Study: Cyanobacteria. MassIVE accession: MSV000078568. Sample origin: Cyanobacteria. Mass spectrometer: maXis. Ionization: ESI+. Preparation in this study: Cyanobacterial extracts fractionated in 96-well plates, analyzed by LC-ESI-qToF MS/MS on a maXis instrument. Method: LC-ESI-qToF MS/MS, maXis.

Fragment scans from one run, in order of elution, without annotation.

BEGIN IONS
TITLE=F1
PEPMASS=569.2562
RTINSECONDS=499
567.565 56
567.349 44
567.260 46
566.501 39
566.410 42
566.366 65
566.239 64
562.880 39
553.960 42
547.147 41
527.393 56
506.156 47
500.730 50
447.916 43
439.209 51
430.913 100
387.720 46
383.300 41
358.255 39
338.908 43
330.200 39
328.903 50
327.291 42
293.204 42
282.239 48
280.293 38
266.106 47
252.271 60
244.132 42
226.950 83
205.173 41
199.128 50
195.135 38
158.952 44
158.055 69
133.103 38
END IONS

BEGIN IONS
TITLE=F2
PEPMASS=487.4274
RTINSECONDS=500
485.398 100
485.363 88
485.279 44
484.290 43
475.770 43
460.231 52
458.129 42
454.400 43
452.265 54
447.431 45
441.310 46
439.193 44
437.193 42
435.659 47
426.789 46
426.316 51
421.251 63
421.179 45
419.249 44
413.114 48
375.850 43
372.432 50
364.019 45
354.895 47
354.141 42
341.216 42
340.308 46
337.250 56
307.707 53
276.200 44
260.072 48
249.114 42
196.129 42
144.056 42
135.099 51
123.081 52
END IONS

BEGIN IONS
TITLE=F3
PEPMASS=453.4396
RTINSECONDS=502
451.411 100
451.313 33
450.791 40
450.273 34
437.380 31
437.226 32
433.348 26
424.260 28
421.134 29
414.349 26
406.025 26
384.931 33
384.338 45
383.338 53
381.331 40
377.261 31
369.198 25
358.202 27
349.359 18
336.213 31
332.889 43
313.142 27
310.282 29
285.173 25
279.278 26
261.171 27
259.079 26
219.182 29
217.042 25
166.081 26
105.067 56
END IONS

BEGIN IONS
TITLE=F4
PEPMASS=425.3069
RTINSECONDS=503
423.365 100
410.335 61
406.398 56
405.295 72
402.300 56
401.183 78
400.294 54
400.207 77
392.764 77
388.888 67
385.255 57
380.329 57
376.079 68
355.251 54
354.209 58
352.305 54
350.194 61
314.842 59
312.973 78
298.731 75
291.160 56
288.923 85
284.185 57
269.157 62
242.021 57
240.914 66
240.152 63
225.184 65
220.932 59
203.997 54
197.139 56
190.110 59
180.082 53
161.023 63
111.875 63
97.964 58
END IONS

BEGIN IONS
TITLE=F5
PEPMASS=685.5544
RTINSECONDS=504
659.049 52
656.497 57
630.391 57
626.290 68
567.429 53
563.457 52
535.431 69
531.327 71
509.444 100
504.841 52
457.226 57
444.779 59
415.236 55
403.194 61
396.326 67
389.274 55
383.261 57
379.262 52
374.201 55
355.224 56
344.149 51
338.278 55
313.286 60
301.109 53
298.913 55
297.209 67
285.233 51
277.130 61
263.192 59
262.924 56
201.085 51
184.083 61
176.063 73
135.152 53
105.068 60
93.069 69
END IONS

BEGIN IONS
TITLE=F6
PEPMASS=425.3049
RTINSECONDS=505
423.784 57
423.743 65
423.335 45
423.268 42
422.417 56
422.384 100
399.864 52
378.255 52
359.334 73
359.238 49
357.125 49
353.295 52
352.652 64
352.327 82
340.966 64
323.217 65
321.212 51
317.854 77
296.194 49
288.915 51
285.055 57
246.226 49
235.899 55
229.164 56
184.897 45
182.109 61
171.201 47
166.081 45
159.088 52
158.959 69
158.929 57
156.178 57
151.146 70
147.113 65
146.116 71
END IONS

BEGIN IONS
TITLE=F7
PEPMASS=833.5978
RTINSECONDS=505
831.596 100
830.454 73
829.898 91
819.507 77
809.952 77
793.227 79
772.003 82
770.372 68
765.486 73
756.520 75
747.247 73
740.874 84
720.372 73
677.913 100
613.407 75
570.229 77
558.287 88
536.279 89
517.788 86
509.250 70
500.757 68
500.307 82
468.009 82
456.439 75
445.328 82
424.881 70
418.882 73
355.254 88
336.274 77
322.877 73
249.937 79
226.952 89
209.123 68
185.146 66
163.104 100
158.959 93
END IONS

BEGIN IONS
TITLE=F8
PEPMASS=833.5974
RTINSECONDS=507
831.583 85
831.469 88
831.371 70
830.570 56
827.378 61
780.099 64
754.699 56
725.773 64
714.461 62
634.871 54
630.822 65
630.412 58
593.213 55
549.314 75
537.289 54
523.279 59
510.343 59
491.267 71
479.244 71
415.196 64
356.904 56
305.170 64
296.972 62
295.229 56
282.246 58
276.236 59
271.133 67
268.113 61
226.955 100
220.123 72
215.176 54
207.139 77
185.149 81
180.108 58
153.144 70
59.949 71
END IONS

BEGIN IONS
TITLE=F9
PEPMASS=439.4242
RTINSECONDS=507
437.447 62
437.281 73
436.394 97
435.522 81
419.791 73
416.832 75
414.900 65
412.657 79
405.351 68
401.251 60
389.246 57
387.301 67
380.348 90
379.266 59
377.265 83
372.241 67
371.235 68
370.335 49
369.325 100
367.357 71
360.277 63
360.216 70
359.292 89
359.250 56
315.132 70
266.272 75
265.107 59
259.040 63
220.079 79
219.182 86
169.998 57
140.121 63
122.944 62
106.066 68
105.067 81
52.971 79
END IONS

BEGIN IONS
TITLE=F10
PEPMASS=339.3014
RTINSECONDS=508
337.299 83
325.681 100
325.203 75
325.167 75
322.313 60
313.195 75
309.186 68
307.205 84
304.205 75
300.198 86
299.165 79
299.106 94
297.003 71
296.191 79
294.249 70
285.745 87
284.179 81
283.277 65
280.094 62
279.904 79
279.235 87
274.150 73
273.181 65
271.104 68
265.137 68
263.128 59
258.867 67
239.111 73
207.139 70
204.168 67
187.129 87
149.129 65
133.096 73
110.061 63
103.077 62
95.084 78
END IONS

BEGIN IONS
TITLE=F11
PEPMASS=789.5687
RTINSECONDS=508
787.645 66
787.445 76
786.506 100
785.507 75
759.727 69
723.674 71
661.392 64
628.475 68
622.815 83
620.393 75
604.484 76
561.288 68
560.303 69
558.867 66
546.235 86
526.384 80
495.219 85
483.688 78
474.864 71
471.193 63
458.283 66
444.826 81
407.314 76
403.335 76
393.069 81
339.165 78
326.119 63
305.738 76
303.189 88
297.213 86
274.157 68
272.084 75
257.112 71
235.142 71
216.876 75
172.119 68
END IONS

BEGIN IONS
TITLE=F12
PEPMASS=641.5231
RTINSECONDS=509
639.473 100
639.360 43
638.517 45
638.314 78
633.850 40
618.362 55
611.295 47
596.111 37
589.260 37
582.240 73
580.476 61
565.280 39
553.797 40
515.247 45
483.346 37
480.401 43
454.210 37
453.354 38
449.367 41
435.028 44
378.112 42
339.275 41
311.268 39
301.182 39
274.186 38
263.215 36
225.127 42
213.096 40
204.176 39
203.049 38
174.932 46
158.957 43
149.027 58
128.068 53
113.063 45
105.068 45
END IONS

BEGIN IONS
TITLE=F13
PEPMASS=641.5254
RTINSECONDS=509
639.569 13
639.478 100
639.337 21
638.393 15
638.317 25
637.498 14
627.337 13
624.342 12
623.897 14
622.377 12
596.363 13
593.203 18
583.260 12
572.223 13
541.366 12
493.307 14
486.883 13
482.038 13
460.821 14
455.318 14
444.867 12
414.847 13
373.213 14
357.238 13
335.239 12
321.231 21
319.144 13
285.264 12
260.188 12
226.948 14
216.137 12
213.166 14
213.122 14
173.147 13
132.986 15
109.066 12
END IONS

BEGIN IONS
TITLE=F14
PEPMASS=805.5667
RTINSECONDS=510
803.567 100
802.359 48
796.404 42
793.436 47
779.721 45
744.579 39
730.714 47
723.753 53
710.031 44
702.272 44
682.196 40
659.294 41
626.375 39
604.449 40
593.417 41
592.971 44
545.272 41
538.831 45
528.354 40
521.714 43
491.735 39
457.086 56
398.902 49
383.370 42
383.207 52
355.157 47
301.175 39
282.243 48
235.126 59
217.089 40
201.133 40
185.154 42
174.128 40
162.071 42
147.118 48
135.127 60
END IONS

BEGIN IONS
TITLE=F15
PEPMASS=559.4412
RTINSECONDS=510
557.545 54
557.460 59
557.370 100
556.559 96
552.266 66
541.334 66
539.340 59
537.211 64
520.210 83
518.341 69
516.268 66
513.279 60
496.189 60
493.214 57
488.725 84
476.035 51
430.197 64
427.357 60
414.855 56
407.651 59
391.200 56
357.408 56
355.319 51
341.213 63
335.279 59
329.164 59
288.919 54
282.275 61
257.131 54
243.106 57
196.132 77
178.084 60
164.939 51
151.124 60
100.984 70
END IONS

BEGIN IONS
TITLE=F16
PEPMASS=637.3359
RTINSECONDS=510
635.312 40
635.143 45
634.494 100
623.331 42
619.456 40
610.532 38
596.453 47
595.453 85
581.243 61
569.997 44
568.264 42
565.388 39
549.328 40
522.255 45
504.841 60
472.204 41
461.347 78
393.269 43
380.278 45
372.890 47
369.202 46
338.014 41
334.198 38
321.242 38
320.140 37
310.131 38
295.113 46
288.916 37
282.243 67
277.167 37
257.144 42
237.197 44
226.948 85
215.041 39
171.934 39
128.072 37
END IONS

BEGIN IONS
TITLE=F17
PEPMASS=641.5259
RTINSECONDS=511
639.480 100
595.456 5
END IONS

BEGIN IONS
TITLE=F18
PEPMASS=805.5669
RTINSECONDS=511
803.624 92
803.555 71
803.480 74
802.560 62
799.282 64
794.400 75
759.951 67
741.503 64
724.299 90
672.463 66
669.555 69
655.691 62
627.492 69
609.917 62
601.278 80
553.735 85
539.418 61
532.300 92
509.261 62
498.280 66
495.228 77
414.284 74
405.191 79
399.864 67
365.281 72
333.150 90
330.095 66
320.222 75
319.226 67
281.114 84
247.047 87
226.952 61
204.051 100
184.078 67
170.156 80
105.078 72
END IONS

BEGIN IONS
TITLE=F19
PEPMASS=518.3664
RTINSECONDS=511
516.401 57
516.388 51
516.232 17
515.861 21
515.391 100
515.316 47
514.443 21
508.824 19
507.371 18
505.776 21
495.205 18
487.129 16
475.796 17
470.230 24
456.337 21
452.405 18
447.343 23
419.371 17
395.232 22
389.356 21
380.360 17
373.713 22
348.245 18
306.099 19
278.201 18
275.200 22
266.291 17
251.012 16
236.086 18
226.964 16
211.218 16
208.079 33
203.141 19
194.998 37
160.083 18
111.044 16
END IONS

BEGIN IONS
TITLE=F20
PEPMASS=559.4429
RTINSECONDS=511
557.536 57
557.381 77
556.524 66
556.451 100
548.815 61
541.083 61
539.450 63
527.366 73
521.318 60
518.350 96
511.449 57
502.407 64
453.336 63
442.783 67
438.863 57
430.915 59
415.740 80
404.026 71
387.724 59
360.844 76
356.896 63
347.002 61
341.319 63
288.923 59
281.271 84
277.087 59
272.045 59
270.144 71
235.132 59
220.933 61
214.152 71
179.127 59
171.118 71
156.171 66
138.022 67
92.877 59
END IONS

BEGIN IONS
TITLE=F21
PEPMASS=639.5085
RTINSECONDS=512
637.446 39
637.307 28
636.498 31
636.002 28
634.874 42
627.364 36
626.038 31
596.457 64
595.448 100
593.898 28
589.259 33
579.671 32
577.459 28
528.259 29
521.097 34
519.594 27
506.176 30
459.452 28
436.953 28
396.287 27
393.077 27
390.882 28
325.290 30
324.135 28
310.226 27
283.117 27
276.211 27
269.148 27
253.174 27
242.924 27
242.146 28
220.100 27
210.002 27
196.062 27
161.130 33
105.073 27
END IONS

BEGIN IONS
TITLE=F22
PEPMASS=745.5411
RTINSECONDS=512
743.398 70
742.817 88
742.452 68
735.210 95
699.360 81
684.403 77
678.408 70
674.318 81
564.500 88
547.497 70
538.262 95
521.260 81
494.242 70
434.170 86
428.342 70
407.309 75
404.279 74
384.155 75
357.247 72
330.165 81
320.248 79
306.180 81
304.247 68
286.958 89
286.240 81
285.180 95
282.150 82
282.096 82
277.121 68
264.130 74
260.144 95
257.215 96
199.112 82
190.108 70
142.140 89
51.045 100
END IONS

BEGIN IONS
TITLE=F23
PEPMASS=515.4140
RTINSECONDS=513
513.848 43
513.427 100
512.454 57
510.277 42
498.814 47
494.410 37
482.441 44
476.992 40
475.251 48
443.316 37
435.215 39
417.272 54
405.192 40
401.347 38
383.375 40
381.289 49
372.172 42
346.243 63
339.238 36
313.160 40
312.280 43
303.286 39
290.278 38
285.153 52
279.219 41
264.904 44
247.161 37
242.924 36
215.144 39
179.951 40
174.946 58
153.137 48
142.012 46
133.080 38
117.017 55
105.068 45
END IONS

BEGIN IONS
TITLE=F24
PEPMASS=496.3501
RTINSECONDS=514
494.565 100
494.431 24
494.368 11
494.330 29
494.231 9
493.432 21
481.249 16
467.271 9
456.802 10
454.801 9
422.185 11
421.192 9
420.882 9
413.257 9
356.911 10
337.730 10
329.232 9
329.187 14
328.395 9
270.313 11
269.131 11
267.189 12
251.176 9
247.164 9
232.130 11
226.951 20
222.136 9
221.197 16
133.086 10
116.069 9
END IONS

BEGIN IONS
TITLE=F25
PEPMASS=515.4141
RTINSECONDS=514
513.472 54
513.428 100
513.339 60
513.199 35
503.296 31
492.288 29
480.729 37
477.431 29
474.271 30
457.257 31
451.407 34
435.234 37
422.721 34
413.224 31
400.224 34
398.303 35
391.283 31
385.267 31
383.219 30
373.260 31
349.297 39
333.129 29
323.257 30
299.806 34
284.163 29
270.829 29
255.182 34
242.134 34
238.103 29
213.079 37
210.117 45
206.126 44
199.120 31
185.022 30
136.072 37
97.096 33
END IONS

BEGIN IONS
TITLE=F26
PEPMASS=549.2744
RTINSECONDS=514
547.576 48
547.460 51
547.420 53
547.292 62
546.447 77
546.389 40
534.227 67
526.047 44
522.250 100
521.301 42
521.261 68
518.836 76
479.242 39
453.206 39
448.229 74
436.225 40
393.329 44
389.282 40
387.736 55
373.264 44
367.250 51
343.257 40
338.355 43
322.320 39
312.157 40
280.131 51
269.041 46
239.213 51
213.004 43
187.033 41
178.140 50
137.129 41
136.970 42
132.079 49
130.071 43
99.079 47
END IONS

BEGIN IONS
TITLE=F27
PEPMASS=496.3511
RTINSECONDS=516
494.564 100
494.462 22
493.520 14
488.910 14
488.365 14
485.825 12
458.334 14
453.210 11
427.078 13
420.755 10
413.284 11
413.078 10
379.332 11
378.373 11
376.326 14
350.708 15
339.946 12
329.235 12
270.318 14
236.080 12
226.947 11
224.068 11
219.203 14
211.208 12
203.060 13
202.122 12
185.182 14
149.131 11
106.073 11
END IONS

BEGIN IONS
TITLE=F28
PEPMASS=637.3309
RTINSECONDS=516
635.362 4
621.975 4
619.284 9
578.250 6
577.236 4
559.225 6
557.432 4
553.271 12
552.266 50
551.264 100
549.250 6
536.247 5
534.248 8
533.251 12
532.241 5
531.240 9
528.258 4
523.234 4
522.219 5
517.227 4
513.235 5
503.245 4
488.261 4
485.237 5
477.237 5
463.208 5
462.221 6
461.214 5
450.242 3
449.196 7
436.187 4
434.233 3
313.186 6
311.289 6
307.145 4
115.072 3
END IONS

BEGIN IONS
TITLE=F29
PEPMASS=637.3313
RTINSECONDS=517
635.498 3
619.291 3
595.262 3
578.236 5
577.235 5
560.234 5
559.233 8
557.431 4
554.281 5
553.273 9
552.269 37
551.263 100
550.260 9
537.245 3
536.248 6
534.259 6
533.252 9
532.242 6
531.233 14
523.230 6
522.229 8
515.240 7
503.231 4
490.255 6
490.244 4
488.261 3
485.234 6
478.234 7
477.262 10
477.224 4
476.222 4
463.205 5
461.227 4
459.250 4
448.182 4
311.215 3
END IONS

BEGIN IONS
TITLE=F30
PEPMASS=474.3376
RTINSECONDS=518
472.740 14
472.368 71
471.833 29
471.796 19
471.364 100
471.317 19
471.058 12
466.791 15
466.675 13
464.328 13
463.824 36
463.529 14
463.325 29
457.222 13
455.321 11
436.250 14
435.237 33
426.797 11
413.222 27
373.276 17
352.719 11
351.703 12
351.199 18
254.144 20
210.114 11
188.098 11
142.967 12
127.148 11
END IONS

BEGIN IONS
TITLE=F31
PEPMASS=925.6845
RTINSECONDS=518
923.554 28
923.024 56
922.016 100
894.702 26
849.576 33
827.314 24
775.163 22
678.348 24
594.095 29
593.377 24
587.212 21
581.433 22
573.370 28
572.275 22
557.441 27
553.266 24
551.264 25
545.123 27
527.370 25
462.368 21
459.271 23
443.797 21
425.220 24
404.338 28
403.666 24
376.171 21
374.273 25
373.267 74
348.125 23
335.362 26
331.227 28
301.174 22
270.919 22
265.956 34
258.156 26
147.046 24
END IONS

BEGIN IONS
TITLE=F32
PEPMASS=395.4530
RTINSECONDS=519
393.758 97
393.410 38
393.315 84
393.205 49
392.298 56
378.213 59
376.750 63
358.703 62
352.285 83
351.274 75
345.235 59
336.322 56
334.277 63
329.206 67
326.373 59
325.351 48
317.230 78
304.694 63
287.982 76
285.179 56
265.246 60
242.111 100
211.087 81
195.099 67
185.143 68
168.172 83
159.112 65
146.060 60
END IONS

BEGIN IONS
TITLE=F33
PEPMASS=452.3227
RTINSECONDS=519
450.414 30
450.301 16
449.293 16
448.935 15
442.330 15
439.372 14
439.288 17
436.402 25
434.280 14
431.268 25
414.261 19
413.253 100
407.429 14
403.277 21
399.243 15
373.272 23
369.263 21
352.301 17
349.248 20
338.292 20
329.182 16
298.201 15
295.683 14
290.148 15
281.137 14
271.175 15
232.178 18
232.133 18
226.955 17
199.114 15
192.086 16
188.103 15
177.107 18
151.111 14
122.056 15
102.974 16
END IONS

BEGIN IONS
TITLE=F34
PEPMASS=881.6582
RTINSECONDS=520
879.690 78
879.583 74
865.411 86
848.712 76
839.403 67
792.616 69
731.564 69
577.543 79
566.836 74
549.532 66
548.348 71
537.519 76
536.505 69
522.586 66
508.325 66
504.813 66
473.234 67
446.282 83
422.057 90
417.205 100
409.275 62
383.268 64
374.247 71
360.885 76
351.282 88
341.889 74
332.217 76
324.851 69
313.209 67
308.125 66
305.142 71
281.120 76
245.159 88
227.955 62
142.938 66
125.167 62
END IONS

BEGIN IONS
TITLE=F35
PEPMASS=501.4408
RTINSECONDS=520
499.451 20
499.404 100
499.325 14
487.528 14
485.220 15
467.803 14
442.226 15
439.393 16
424.338 15
410.198 15
389.281 13
389.210 18
373.266 20
367.383 15
347.814 15
336.205 15
328.047 15
324.987 13
309.195 14
298.153 15
267.242 15
267.123 15
259.011 14
246.210 14
245.199 15
234.946 15
230.027 15
229.158 14
202.167 13
172.061 20
163.114 15
158.972 14
158.072 20
134.096 26
132.866 16
95.034 16
END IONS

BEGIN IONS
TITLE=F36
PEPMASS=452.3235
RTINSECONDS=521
450.403 64
450.292 40
450.112 24
449.444 26
449.327 25
449.283 43
445.324 24
442.318 39
441.311 33
437.237 23
435.399 30
431.254 26
429.730 24
423.358 24
413.258 36
407.245 26
404.342 23
403.206 29
385.211 23
373.271 41
371.879 23
351.326 23
351.287 100
350.987 24
340.161 26
329.686 25
329.181 26
307.194 24
291.173 23
285.172 28
232.126 24
229.915 23
223.130 25
188.096 28
122.056 72
END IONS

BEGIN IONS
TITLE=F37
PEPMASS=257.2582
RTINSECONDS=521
255.087 65
244.044 84
237.222 100
231.085 74
223.098 62
219.202 65
215.198 68
214.134 65
195.179 79
192.127 82
191.171 68
189.841 66
189.178 71
187.161 84
184.997 63
175.145 60
174.169 63
173.154 81
171.138 59
167.138 76
149.131 74
141.997 72
139.107 68
135.118 78
131.103 69
129.087 94
123.116 59
123.076 81
117.042 84
111.118 71
111.078 81
109.100 56
105.066 69
103.075 68
100.078 85
47.981 68
END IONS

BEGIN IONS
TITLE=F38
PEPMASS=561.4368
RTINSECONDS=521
559.406 100
559.128 33
558.439 50
551.751 32
546.506 21
542.410 25
541.407 21
506.245 21
495.320 21
488.188 20
485.220 19
422.736 23
405.367 22
401.174 22
396.754 21
383.381 19
333.200 37
313.667 19
313.258 23
313.219 21
307.239 21
305.685 24
302.213 100
301.212 38
291.190 19
284.217 19
258.284 23
236.232 25
235.141 25
221.081 19
215.143 20
196.162 19
184.110 22
177.124 19
155.133 19
154.044 22
END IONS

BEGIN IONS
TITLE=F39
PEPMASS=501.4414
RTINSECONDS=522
499.513 23
499.407 100
499.340 27
484.435 22
483.389 21
453.743 25
444.212 28
435.330 23
431.171 32
395.375 21
387.214 22
376.789 30
374.267 23
359.333 21
334.223 23
332.330 27
322.262 23
311.187 27
291.179 32
269.209 22
264.262 24
238.231 22
226.946 26
222.147 24
205.167 23
199.994 28
196.109 21
193.155 22
189.055 24
175.066 22
153.018 23
149.100 29
149.075 26
135.115 28
109.103 25
105.066 23
END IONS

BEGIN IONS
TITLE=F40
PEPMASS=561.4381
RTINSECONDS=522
559.404 91
559.317 35
559.256 27
559.125 83
558.408 23
544.426 26
543.387 24
523.515 23
521.300 24
515.373 24
485.255 24
470.355 23
470.286 28
444.246 25
433.381 23
432.164 24
385.364 24
375.893 31
333.201 30
331.210 25
315.192 27
302.215 100
301.211 79
292.680 23
292.186 27
275.228 28
275.196 25
266.067 28
255.280 25
236.260 25
226.116 27
223.125 29
222.082 26
179.135 24
171.079 23
111.043 23
END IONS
